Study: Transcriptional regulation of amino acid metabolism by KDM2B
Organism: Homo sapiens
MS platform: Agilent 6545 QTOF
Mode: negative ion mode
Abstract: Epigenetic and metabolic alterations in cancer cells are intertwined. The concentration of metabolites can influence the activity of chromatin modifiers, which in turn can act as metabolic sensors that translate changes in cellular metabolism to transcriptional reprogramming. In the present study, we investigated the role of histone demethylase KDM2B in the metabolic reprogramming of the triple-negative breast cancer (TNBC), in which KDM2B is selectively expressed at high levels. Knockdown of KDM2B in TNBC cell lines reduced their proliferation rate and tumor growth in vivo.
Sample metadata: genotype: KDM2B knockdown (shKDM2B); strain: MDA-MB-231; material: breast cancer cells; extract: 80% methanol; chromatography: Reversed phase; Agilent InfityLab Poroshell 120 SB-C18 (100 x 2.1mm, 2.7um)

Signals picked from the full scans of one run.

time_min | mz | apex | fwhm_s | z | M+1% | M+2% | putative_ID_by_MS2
1.11 | 232.944 | 9.1e6 | 3 | - | - | - |
1.11 | 142.974 | 4.3e6 | 2 | - | - | - |
1.11 | 198.917 | 1.7e6 | 3 | - | - | - |
1.11 | 290.904 | 1.7e6 | 2 | - | - | - |
1.11 | 238.931 | 1.3e6 | 2 | - | - | - |
1.11 | 246.895 | 8.0e5 | 2 | - | - | - |
1.13 | 154.927 | 2.1e7 | 3 | - | - | - |
1.13 | 156.924 | 7.2e6 | 3 | - | - | - |
1.13 | 222.915 | 5.2e6 | 3 | - | - | - |
1.13 | 234.869 | 2.2e6 | 3 | - | - | - |
1.13 | 236.866 | 1.3e6 | 3 | - | - | - |
1.13 | 136.917 | 8.3e5 | 2 | - | - | - |
1.13 | 170.943 | 7.8e5 | 3 | - | - | - |
1.13 | 362.813 | 4.7e5 | 2 | - | - | - |
1.13 | 134.942 | 4.2e5 | 2 | - | - | - |
1.14 | 272.843 | 2.8e6 | 3 | - | - | - |
1.14 | 340.830 | 9.0e5 | 7 | - | - | - |
1.17 | 688.536 | 4.1e5 | 3 | - | - | - |
1.17 | 804.455 | 3.7e5 | 3 | - | - | - |
1.18 | 92.927 | 1.0e8 | 5 | - | - | - |
1.18 | 94.924 | 7.0e7 | 5 | - | - | - |
1.18 | 102.955 | 1.3e7 | 3 | - | - | - |
1.18 | 278.830 | 7.0e6 | 3 | - | - | - |
1.18 | 276.832 | 5.2e6 | 3 | - | - | - |
1.18 | 220.871 | 4.4e6 | 3 | - | - | - |
1.18 | 218.873 | 4.3e6 | 3 | - | - | - |
1.18 | 336.789 | 3.7e6 | 3 | - | - | - |
1.18 | 280.827 | 3.3e6 | 2 | - | - | - |
1.18 | 160.914 | 2.5e6 | 3 | - | - | - |
1.18 | 338.786 | 2.5e6 | 3 | - | - | - |
1.18 | 334.792 | 2.3e6 | 3 | - | - | - |
1.18 | 394.747 | 2.2e6 | 3 | - | - | - |
1.18 | 108.901 | 1.8e6 | 5 | - | - | - |
1.18 | 452.706 | 1.8e6 | 3 | - | - | - |
1.18 | 284.775 | 1.8e6 | 5 | - | - | - |
1.18 | 222.868 | 1.7e6 | 3 | - | - | - |
1.18 | 454.704 | 1.6e6 | 3 | - | - | - |
1.18 | 162.911 | 1.6e6 | 3 | - | - | - |
1.18 | 396.745 | 1.6e6 | 3 | - | - | - |
1.18 | 288.859 | 1.4e6 | 2 | - | - | - |
1.18 | 510.665 | 1.3e6 | 3 | - | - | - |
1.18 | 110.898 | 1.3e6 | 6 | - | - | - |
1.18 | 512.663 | 1.3e6 | 3 | - | - | - |
1.18 | 346.818 | 1.2e6 | 2 | - | - | - |
1.18 | 570.621 | 1.2e6 | 2 | - | - | - |
1.18 | 228.902 | 1.0e6 | 2 | - | - | - |
1.18 | 568.625 | 9.3e5 | 2 | - | - | - |
1.18 | 456.700 | 8.3e5 | 3 | - | - | - |
1.18 | 572.619 | 7.9e5 | 2 | - | - | - |
1.18 | 226.816 | 7.4e5 | 5 | - | - | - |
1.18 | 230.899 | 7.3e5 | 2 | - | - | - |
1.18 | 628.581 | 5.9e5 | 3 | - | - | - |
1.18 | 224.819 | 5.3e5 | 5 | - | - | - |
1.18 | 406.773 | 5.0e5 | 3 | - | - | - |
1.18 | 626.584 | 4.5e5 | 4 | - | - | - |
1.18 | 464.733 | 4.5e5 | 4 | - | - | - |
1.18 | 522.691 | 4.5e5 | 3 | - | - | - |
1.18 | 166.860 | 4.1e5 | 5 | - | - | - |
1.18 | 573.604 | 3.9e5 | 3 | - | - | - |
1.18 | 472.695 | 3.9e5 | 3 | - | - | - |
1.18 | 168.857 | 3.7e5 | 5 | - | - | - |
1.19 | 268.802 | 1.8e7 | 4 | - | - | - |
1.19 | 152.883 | 1.3e7 | 5 | - | - | - |
1.19 | 150.886 | 1.3e7 | 5 | - | - | - |
1.19 | 266.804 | 1.1e7 | 4 | - | - | - |
1.19 | 210.842 | 9.8e6 | 4 | - | - | - |
1.19 | 208.845 | 7.5e6 | 4 | - | - | - |
1.19 | 326.760 | 6.3e6 | 4 | - | - | - |
1.19 | 386.716 | 3.7e6 | 3 | - | - | - |
1.19 | 384.718 | 3.5e6 | 4 | - | - | - |
1.19 | 444.674 | 3.3e6 | 3 | - | - | - |
1.19 | 324.762 | 3.2e6 | 4 | - | - | - |
1.19 | 502.634 | 2.8e6 | 3 | - | - | - |
1.19 | 442.678 | 2.8e6 | 3 | - | - | - |
1.19 | 560.592 | 2.7e6 | 3 | - | - | - |
1.19 | 562.590 | 2.3e6 | 3 | - | - | - |
1.19 | 446.671 | 2.0e6 | 3 | - | - | - |
1.19 | 500.636 | 2.0e6 | 3 | - | - | - |
1.19 | 558.596 | 2.0e6 | 3 | 1 | 10 | - |
1.19 | 382.722 | 1.7e6 | 3 | - | - | - |
1.19 | 410.742 | 1.2e6 | 6 | - | - | - |
1.19 | 618.551 | 1.2e6 | 3 | 1 | 21 | 88 |
1.19 | 392.752 | 1.1e6 | 3 | - | - | - |
1.19 | 282.778 | 1.0e6 | 4 | - | - | - |
1.19 | 468.702 | 1.0e6 | 6 | - | - | - |
1.19 | 528.656 | 9.7e5 | 5 | - | - | - |
1.19 | 352.784 | 9.6e5 | 7 | - | - | - |
1.19 | 794.425 | 9.4e5 | 3 | - | - | - |
1.19 | 440.680 | 9.0e5 | 3 | - | - | - |
1.19 | 342.734 | 8.7e5 | 5 | - | - | - |
1.19 | 397.731 | 8.4e5 | 4 | - | - | - |
1.19 | 526.659 | 8.4e5 | 5 | - | - | - |
1.19 | 398.729 | 8.4e5 | 5 | - | - | - |
1.19 | 412.739 | 8.2e5 | 5 | - | - | - |
1.19 | 576.565 | 8.1e5 | 3 | - | - | - |
1.19 | 470.698 | 7.7e5 | 5 | - | - | - |
1.19 | 485.668 | 7.7e5 | 3 | - | - | - |
1.19 | 498.639 | 7.7e5 | 3 | - | - | - |
1.19 | 518.607 | 7.7e5 | 4 | - | - | - |
1.19 | 400.693 | 7.4e5 | 5 | - | - | - |
1.19 | 408.745 | 7.3e5 | 5 | - | - | - |
1.19 | 586.616 | 7.3e5 | 5 | - | - | - |
1.19 | 508.671 | 7.3e5 | 3 | - | - | - |
1.19 | 792.427 | 7.3e5 | 3 | - | - | - |
1.19 | 796.420 | 6.9e5 | 3 | - | - | - |
1.19 | 644.576 | 6.8e5 | 4 | 1 | 14 | - |
1.19 | 544.626 | 6.6e5 | 3 | - | - | - |
1.19 | 676.509 | 6.5e5 | 3 | - | - | - |
1.19 | 402.689 | 6.4e5 | 4 | - | - | - |
1.19 | 578.563 | 6.3e5 | 3 | - | - | - |
1.19 | 515.646 | 6.2e5 | 4 | - | - | - |
1.19 | 486.666 | 6.1e5 | 4 | - | - | - |
1.19 | 460.648 | 6.1e5 | 4 | - | - | - |
1.19 | 584.620 | 5.8e5 | 5 | - | - | - |
1.19 | 458.652 | 5.8e5 | 4 | - | - | - |
1.19 | 616.553 | 5.5e5 | 3 | - | - | - |
1.19 | 484.669 | 5.4e5 | 4 | - | - | - |
1.19 | 678.507 | 5.3e5 | 4 | - | - | - |
1.19 | 457.686 | 5.2e5 | 3 | - | - | - |
1.19 | 556.597 | 5.1e5 | 3 | - | - | - |
1.19 | 574.569 | 5.1e5 | 3 | - | - | - |
1.19 | 455.690 | 5.1e5 | 3 | - | - | - |
1.19 | 588.612 | 4.8e5 | 3 | - | - | - |
1.19 | 516.611 | 4.7e5 | 3 | - | - | - |
1.19 | 520.604 | 4.7e5 | 3 | - | - | - |
1.19 | 466.704 | 4.7e5 | 3 | - | - | - |
1.19 | 530.654 | 4.5e5 | 3 | - | - | - |
1.19 | 680.502 | 4.5e5 | 3 | - | - | - |
1.19 | 642.578 | 4.5e5 | 4 | - | - | - |
1.19 | 354.780 | 4.5e5 | 6 | - | - | - |
1.19 | 810.398 | 4.5e5 | 3 | - | - | - |
1.19 | 513.647 | 4.2e5 | 3 | - | - | - |
1.19 | 798.417 | 4.1e5 | 3 | - | - | - |
1.19 | 473.654 | 4.0e5 | 2 | - | - | - |
1.19 | 589.574 | 3.9e5 | 3 | - | - | - |
1.20 | 506.675 | 1.2e6 | 4 | - | - | - |
1.20 | 294.825 | 8.2e5 | 8 | - | - | - |
1.20 | 318.938 | 7.9e5 | 3 | - | - | - |
1.20 | 350.786 | 7.4e5 | 7 | - | - | - |
1.20 | 368.750 | 5.4e5 | 3 | - | - | - |
1.20 | 369.749 | 5.0e5 | 4 | - | - | - |
1.20 | 436.852 | 4.8e5 | 3 | - | - | - |
1.20 | 393.908 | 4.6e5 | 3 | - | - | - |
1.20 | 428.730 | 4.6e5 | 3 | - | - | - |
1.22 | 145.061 | 1.1e7 | 3 | - | - | - |
1.22 | 272.843 | 7.4e6 | 4 | - | - | - |
1.22 | 330.802 | 5.3e6 | 5 | - | - | - |
1.22 | 388.760 | 3.9e6 | 4 | - | - | - |
1.22 | 124.006 | 2.6e6 | 5 | - | - | - |
1.22 | 260.979 | 1.7e6 | 4 | - | - | - |
1.22 | 203.020 | 1.4e6 | 4 | - | - | - |
1.22 | 283.945 | 1.2e6 | 4 | - | - | - |
1.22 | 262.977 | 1.1e6 | 3 | - | - | - |
1.22 | 181.038 | 9.4e5 | 3 | - | - | - |
1.22 | 181.965 | 8.7e5 | 5 | - | - | - |
1.22 | 285.942 | 7.8e5 | 3 | - | - | - |
1.22 | 320.935 | 7.0e5 | 3 | - | - | - |
1.22 | 263.960 | 6.9e5 | 4 | - | - | - |
1.22 | 288.817 | 6.1e5 | 5 | - | - | - |
1.22 | 401.859 | 5.4e5 | 3 | - | - | - |
1.22 | 346.776 | 5.1e5 | 3 | - | - | - |
1.22 | 404.734 | 4.9e5 | 3 | - | - | - |
1.22 | 399.863 | 4.9e5 | 3 | - | - | - |
1.22 | 343.901 | 4.6e5 | 3 | - | - | - |
1.22 | 391.912 | 4.2e5 | 3 | - | - | - |
1.22 | 275.994 | 4.2e5 | 4 | - | - | - |
1.22 | 205.017 | 4.2e5 | 5 | - | - | - |
1.22 | 341.903 | 3.9e5 | 3 | - | - | - |
1.22 | 463.859 | 3.7e5 | 3 | - | - | - |
1.23 | 215.032 | 1.3e8 | 5 | 1 | 7 | 32 |
1.23 | 212.886 | 1.1e7 | 5 | - | - | - |
1.23 | 204.004 | 5.4e6 | 4 | - | - | - |
1.23 | 225.986 | 2.4e6 | 4 | 1 | 7 | 33 |
1.23 | 392.802 | 2.3e6 | 4 | - | - | - |
1.23 | 80.973 | 2.0e6 | 7 | - | - | - |
1.23 | 250.861 | 1.9e6 | 5 | - | - | - |
1.23 | 248.863 | 1.8e6 | 5 | - | - | - |
1.23 | 213.017 | 1.7e6 | 4 | - | - | - |
1.23 | 206.001 | 1.5e6 | 5 | - | - | - |
1.23 | 168.042 | 1.4e6 | 4 | - | - | - |
1.23 | 450.760 | 1.4e6 | 4 | - | - | - |
1.23 | 102.055 | 1.0e6 | 4 | - | - | - |
1.23 | 132.029 | 1.0e6 | 4 | - | - | - |
1.23 | 261.963 | 1.0e6 | 4 | - | - | - |
1.23 | 118.050 | 8.8e5 | 6 | - | - | - |
1.23 | 280.036 | 7.3e5 | 3 | - | - | - |
1.23 | 220.032 | 7.2e5 | 4 | - | - | - |
1.23 | 332.948 | 7.2e5 | 4 | - | - | - |
1.23 | 219.045 | 7.1e5 | 3 | - | - | - |
1.23 | 403.904 | 7.0e5 | 3 | - | - | - |
1.23 | 292.073 | 6.8e5 | 5 | - | - | - |
1.23 | 381.922 | 6.1e5 | 4 | - | - | - |
1.23 | 243.039 | 5.3e5 | 3 | - | - | - |
1.23 | 265.021 | 4.9e5 | 2 | - | - | - |
1.23 | 380.938 | 4.9e5 | 3 | - | - | - |
1.23 | 245.043 | 4.6e5 | 5 | - | - | - |
1.23 | 187.037 | 4.6e5 | 5 | - | - | - |
1.23 | 405.901 | 4.3e5 | 3 | - | - | - |
1.24 | 96.968 | 7.5e7 | 5 | 1 | 0 | 1 |
1.24 | 154.927 | 3.2e7 | 5 | - | - | - |
1.24 | 146.045 | 3.0e7 | 4 | 1 | 6 | 1 |
1.24 | 132.945 | 1.5e7 | 5 | - | - | - |
1.24 | 156.924 | 1.1e7 | 5 | - | - | - |
1.24 | 216.928 | 9.3e6 | 4 | - | - | - |
1.24 | 274.888 | 6.5e6 | 4 | - | - | - |
1.24 | 135.029 | 6.1e6 | 6 | 1 | 5 | - | C4H7O5-
1.24 | 266.005 | 3.5e6 | 3 | - | - | - |
1.24 | 126.904 | 3.2e6 | 5 | - | - | - |
1.24 | 277.033 | 2.9e6 | 4 | 1 | 8 | - |
1.24 | 334.843 | 2.6e6 | 4 | - | - | - |
1.24 | 394.846 | 2.4e6 | 3 | - | - | - |
1.24 | 276.884 | 2.1e6 | 4 | - | - | - |
1.24 | 244.022 | 2.0e6 | 3 | - | - | - |
1.24 | 142.974 | 1.8e6 | 6 | - | - | - |
1.24 | 252.905 | 1.7e6 | 5 | - | - | - |
1.24 | 334.991 | 1.6e6 | 4 | - | - | - |
1.24 | 136.916 | 1.3e6 | 5 | - | - | - |
1.24 | 452.804 | 1.2e6 | 3 | - | - | - |
1.24 | 128.034 | 1.2e6 | 5 | - | - | - |
1.24 | 434.865 | 1.1e6 | 3 | - | - | - |
1.24 | 385.965 | 1.1e6 | 3 | - | - | - |
1.24 | 456.846 | 9.9e5 | 3 | - | - | - |
1.24 | 310.864 | 9.5e5 | 5 | - | - | - |
1.24 | 363.982 | 9.1e5 | 3 | - | - | - |
1.24 | 287.987 | 8.5e5 | 4 | - | - | - |
1.24 | 396.992 | 8.4e5 | 3 | - | - | - |
1.24 | 345.946 | 8.1e5 | 3 | - | - | - |
1.24 | 323.963 | 7.7e5 | 4 | - | - | - |
1.24 | 198.917 | 7.5e5 | 4 | - | - | - |
1.24 | 454.802 | 7.4e5 | 4 | - | - | - |
1.24 | 312.861 | 6.7e5 | 4 | - | - | - |
1.24 | 179.055 | 6.6e5 | 8 | - | - | - |
1.24 | 367.106 | 6.4e5 | 3 | - | - | - |
1.24 | 512.761 | 6.1e5 | 4 | - | - | - |
1.24 | 326.110 | 6.0e5 | 3 | - | - | - |
1.24 | 392.951 | 5.8e5 | 3 | - | - | - |
1.24 | 336.989 | 5.8e5 | 3 | - | - | - |
1.24 | 254.902 | 5.8e5 | 4 | - | - | - |
1.24 | 170.901 | 5.8e5 | 5 | - | - | - |
1.24 | 307.115 | 5.1e5 | 4 | - | - | - |
1.24 | 443.923 | 4.4e5 | 3 | - | - | - |
1.24 | 225.061 | 4.4e5 | 11 | - | - | - |
1.24 | 454.950 | 4.3e5 | 3 | - | - | - |
1.24 | 576.805 | 4.2e5 | 3 | - | - | - |
1.24 | 372.864 | 4.1e5 | 3 | - | - | - |
1.24 | 452.907 | 3.9e5 | 3 | - | - | - |
1.25 | 194.946 | 1.1e7 | 4 | - | - | - |
1.25 | 176.935 | 3.1e6 | 4 | - | - | - |
1.25 | 336.888 | 3.1e6 | 4 | - | - | - |
1.25 | 314.906 | 3.0e6 | 4 | - | - | - |
1.25 | 292.923 | 9.6e5 | 3 | - | - | - |
1.25 | 412.883 | 8.1e5 | 3 | - | - | - |
1.25 | 396.842 | 6.7e5 | 4 | - | - | - |
1.25 | 514.805 | 5.8e5 | 3 | - | - | - |
1.25 | 554.825 | 4.2e5 | 3 | - | - | - |
1.26 | 197.022 | 6.8e5 | 7 | - | - | - |
1.27 | 130.061 | 1.2e6 | 4 | - | - | - |
1.27 | 308.099 | 9.9e5 | 6 | 1 | 17 | - | C11H18NO9-
1.27 | 726.034 | 7.0e5 | 8 | 1 | 20 | 6 |
1.27 | 184.985 | 5.5e5 | 8 | - | - | - |
1.27 | 405.957 | 4.1e5 | 3 | - | - | - |
1.28 | 82.953 | 2.3e6 | 8 | - | - | - |
1.28 | 166.038 | 1.0e6 | 4 | - | - | - |
1.28 | 88.039 | 9.8e5 | 4 | - | - | - |
1.28 | 84.950 | 9.3e5 | 8 | - | - | - |
1.28 | 166.974 | 8.7e5 | 8 | - | - | - |
1.28 | 168.990 | 6.9e5 | 8 | - | - | - |
1.28 | 748.017 | 5.2e5 | 9 | 1 | 21 | - |
1.28 | 343.956 | 3.8e5 | 4 | - | - | - |
1.30 | 256.060 | 1.1e7 | 6 | 1 | 8 | 33 |
1.30 | 105.018 | 3.4e6 | 8 | 1 | 3 | - |
1.30 | 402.012 | 3.7e5 | 8 | - | - | - |
1.31 | 197.808 | 2.1e6 | 5 | - | - | - |
1.31 | 195.810 | 1.6e6 | 6 | - | - | - |
1.31 | 160.841 | 1.2e6 | 6 | - | - | - |
1.31 | 162.838 | 1.1e6 | 8 | - | - | - |
1.31 | 199.804 | 1.0e6 | 6 | - | - | - |
1.31 | 338.989 | 5.8e5 | 10 | - | - | - |
1.31 | 192.033 | 5.7e5 | 8 | - | - | - |
1.31 | 304.045 | 5.5e5 | 5 | - | - | - |
1.31 | 164.835 | 3.9e5 | 6 | - | - | - |
1.32 | 177.033 | 2.1e6 | 3 | 1 | 5 | - |
1.32 | 161.045 | 8.2e5 | 22 | - | - | - |
1.32 | 160.061 | 4.5e5 | 5 | - | - | - |
1.32 | 213.010 | 4.1e5 | 3 | - | - | - |
1.35 | 270.798 | 1.3e6 | 4 | - | - | - |
1.37 | 606.075 | 9.5e6 | 11 | 1 | 19 | 5 |
1.37 | 628.057 | 2.6e6 | 9 | 1 | 16 | 5 |
1.37 | 347.075 | 1.0e6 | 6 | 1 | 13 | 33 |
1.37 | 686.017 | 1.0e6 | 8 | 1 | 21 | 28 |
1.39 | 377.086 | 4.8e5 | 3 | - | - | - |
1.41 | 426.023 | 3.9e7 | 3 | 1 | 11 | 2 |
1.41 | 483.981 | 3.2e6 | 3 | 1 | 12 | 30 |
1.41 | 322.044 | 1.8e6 | 3 | - | - | - |
1.41 | 402.995 | 1.6e6 | 22 | 1 | 10 | - |
1.41 | 494.010 | 1.5e6 | 3 | 1 | 14 | - |
1.41 | 448.004 | 1.4e6 | 3 | 1 | 11 | 3 |
1.41 | 558.064 | 1.2e6 | 3 | 1 | 19 | 4 | C15H22N5O14P2-
1.41 | 545.982 | 1.1e6 | 3 | 1 | 10 | - |
1.41 | 524.000 | 8.7e5 | 3 | 1 | 12 | - |
1.41 | 853.053 | 6.0e5 | 3 | 1 | 22 | - |
1.41 | 563.921 | 5.8e5 | 3 | - | - | - |
1.41 | 567.964 | 5.6e5 | 3 | - | - | - |
1.41 | 875.033 | 5.1e5 | 3 | 1 | 32 | - |
1.41 | 159.010 | 4.4e5 | 17 | - | - | - |
1.41 | 897.015 | 4.3e5 | 3 | - | - | - |
1.41 | 380.004 | 3.9e5 | 3 | - | - | - |
1.41 | 515.992 | 3.8e5 | 3 | 1 | 13 | - |
1.42 | 505.988 | 1.3e7 | 7 | 1 | 11 | - |
1.42 | 565.048 | 7.5e5 | 21 | - | - | - | Uridine diphosphate glucose, C15H24N2O17P2 [M-H]-
1.42 | 199.000 | 6.8e5 | 3 | - | - | - |
1.42 | 547.957 | 6.3e5 | 4 | 1 | 16 | 44 |
1.42 | 207.050 | 5.5e5 | 27 | - | - | - |
1.42 | 166.017 | 5.4e5 | 3 | - | - | - |
1.42 | 604.071 | 5.1e5 | 4 | - | - | - |
1.42 | 625.948 | 3.9e5 | 8 | 1 | 14 | - |
1.44 | 442.018 | 5.9e6 | 5 | 1 | 11 | 2 | Guanosine diphosphate, C10H15N5O11P2 [M-H]-
1.44 | 527.971 | 2.7e6 | 12 | 1 | 11 | 3 |
1.44 | 176.935 | 1.7e6 | 18 | - | - | - |
1.44 | 582.027 | 7.7e5 | 3 | 1 | 17 | - |
1.44 | 499.975 | 4.3e5 | 6 | - | - | - |
1.45 | 133.013 | 8.4e7 | 4 | 1 | 4 | 1 |
1.45 | 115.002 | 3.8e6 | 4 | - | - | - |
1.45 | 190.972 | 3.0e6 | 3 | - | - | - |
1.45 | 289.017 | 1.6e6 | 3 | - | - | - |
1.45 | 192.969 | 9.9e5 | 3 | 1 | 4 | - |
1.45 | 212.954 | 9.5e5 | 3 | - | - | - |
1.45 | 252.973 | 8.4e5 | 3 | 1 | 6 | - |
1.45 | 248.931 | 6.0e5 | 3 | - | - | - |
1.45 | 742.069 | 5.5e5 | 4 | 1 | 29 | - |
1.45 | 270.913 | 4.7e5 | 4 | - | - | - |
1.45 | 457.049 | 4.3e5 | 3 | - | - | - |
1.45 | 201.001 | 3.9e5 | 3 | - | - | - |
1.46 | 323.029 | 6.8e6 | 4 | 1 | 10 | 2 |
1.46 | 87.007 | 1.7e6 | 5 | - | - | - |
1.46 | 380.988 | 8.9e5 | 4 | 1 | 9 | 32 |
1.46 | 217.016 | 4.5e5 | 3 | - | - | - |
1.48 | 112.039 | 1.8e6 | 6 | - | - | - |
1.48 | 190.017 | 1.7e6 | 7 | - | - | - |
1.48 | 247.976 | 7.0e5 | 4 | - | - | - |
1.48 | 585.929 | 4.6e5 | 14 | - | - | - |
1.49 | 146.045 | 7.1e6 | 4 | 1 | 6 | 1 |
1.49 | 204.004 | 7.9e5 | 4 | - | - | - |
1.49 | 272.843 | 3.9e5 | 6 | - | - | - |
1.51 | 102.955 | 2.1e6 | 17 | - | - | - |
1.51 | 189.033 | 9.2e5 | 4 | - | - | - |
1.52 | 212.886 | 6.8e5 | 7 | - | - | - |
1.52 | 268.801 | 6.3e5 | 7 | - | - | - |
1.52 | 266.804 | 3.7e5 | 7 | - | - | - |
1.53 | 160.841 | 5.2e5 | 5 | - | - | - |
1.53 | 116.070 | 5.0e5 | 5 | - | - | - |
1.53 | 162.838 | 5.0e5 | 6 | - | - | - |
1.53 | 231.098 | 3.7e5 | 4 | - | - | - |
1.54 | 145.013 | 4.7e6 | 4 | - | - | - |
1.54 | 101.023 | 1.7e6 | 6 | 1 | 5 | - |
1.54 | 202.972 | 5.5e5 | 4 | - | - | - |
1.54 | 224.954 | 4.3e5 | 3 | - | - | - |
1.56 | 588.077 | 6.8e5 | 6 | 1 | 19 | 5 | GDP-L-fucose, C16H25N5O15P2 [M-H]-
1.58 | 346.056 | 1.8e7 | 4 | 1 | 10 | 2 |
1.58 | 404.015 | 3.1e6 | 4 | 1 | 11 | 32 |
1.58 | 414.044 | 1.1e6 | 4 | 1 | 12 | - |
1.58 | 444.033 | 7.5e5 | 4 | 1 | 10 | 3 |
1.58 | 461.973 | 6.2e5 | 4 | 1 | 10 | 63 |
1.58 | 693.120 | 4.6e5 | 3 | - | - | - | C20H27N10O14P2-
1.58 | 466.016 | 3.9e5 | 4 | 1 | 13 | - |
1.59 | 248.960 | 5.6e5 | 4 | - | - | - | C4F6NaO4-
1.59 | 180.972 | 3.7e5 | 6 | - | - | - |
1.60 | 112.984 | 4.6e7 | 5 | 1 | 2 | - |
1.60 | 187.072 | 1.2e6 | 4 | 1 | 8 | - | Aceglutamide, C7H12N2O4 [M-H]-
1.60 | 226.978 | 9.7e5 | 4 | - | - | - |
1.60 | 134.046 | 6.5e5 | 6 | - | - | - |
1.60 | 142.995 | 3.9e5 | 11 | - | - | - |
1.60 | 197.807 | 3.7e5 | 10 | - | - | - |
1.61 | 362.051 | 2.4e6 | 3 | 1 | 10 | - |
1.62 | 328.058 | 7.9e6 | 8 | 1 | 10 | 4 |
1.62 | 364.035 | 1.9e6 | 3 | - | - | - |
1.62 | 386.017 | 1.3e6 | 3 | - | - | - |
1.62 | 657.126 | 1.2e6 | 3 | 1 | 23 | - |
1.62 | 396.045 | 7.1e5 | 3 | - | - | - |
1.62 | 653.141 | 6.6e5 | 3 | - | - | - |
1.62 | 366.032 | 6.3e5 | 3 | - | - | - |
1.62 | 388.014 | 4.2e5 | 2 | - | - | - |
1.62 | 206.066 | 3.7e5 | 4 | - | - | - |
1.63 | 635.143 | 5.7e6 | 6 | 1 | 24 | 10 |
1.63 | 404.054 | 2.5e6 | 5 | - | - | - |
1.63 | 342.054 | 7.9e5 | 6 | 1 | 16 | 41 |
1.63 | 484.019 | 4.2e5 | 7 | 1 | 15 | - |
1.63 | 669.136 | 4.2e5 | 3 | 1 | 27 | - |
1.63 | 813.073 | 3.9e5 | 7 | 1 | 30 | - |
1.65 | 645.150 | 1.1e6 | 5 | 1 | 27 | 11 |
1.65 | 942.229 | 8.9e5 | 5 | 1 | 44 | 17 |
1.65 | 231.062 | 8.5e5 | 4 | 1 | 11 | - |
1.65 | 322.072 | 8.4e5 | 5 | 1 | 15 | - |
1.65 | 261.073 | 4.9e5 | 5 | - | - | - |
1.65 | 920.746 | 4.8e5 | 3 | 1 | 29 | - |
1.65 | 1073.787 | 4.6e5 | 3 | 2 | 83 | - |
1.65 | 643.172 | 4.3e5 | 4 | 1 | 25 | - |
1.65 | 711.137 | 4.2e5 | 4 | 1 | 25 | - |
1.65 | 667.133 | 3.7e5 | 5 | 1 | 27 | - |
1.66 | 306.077 | 1.6e8 | 6 | 1 | 11 | 4 |
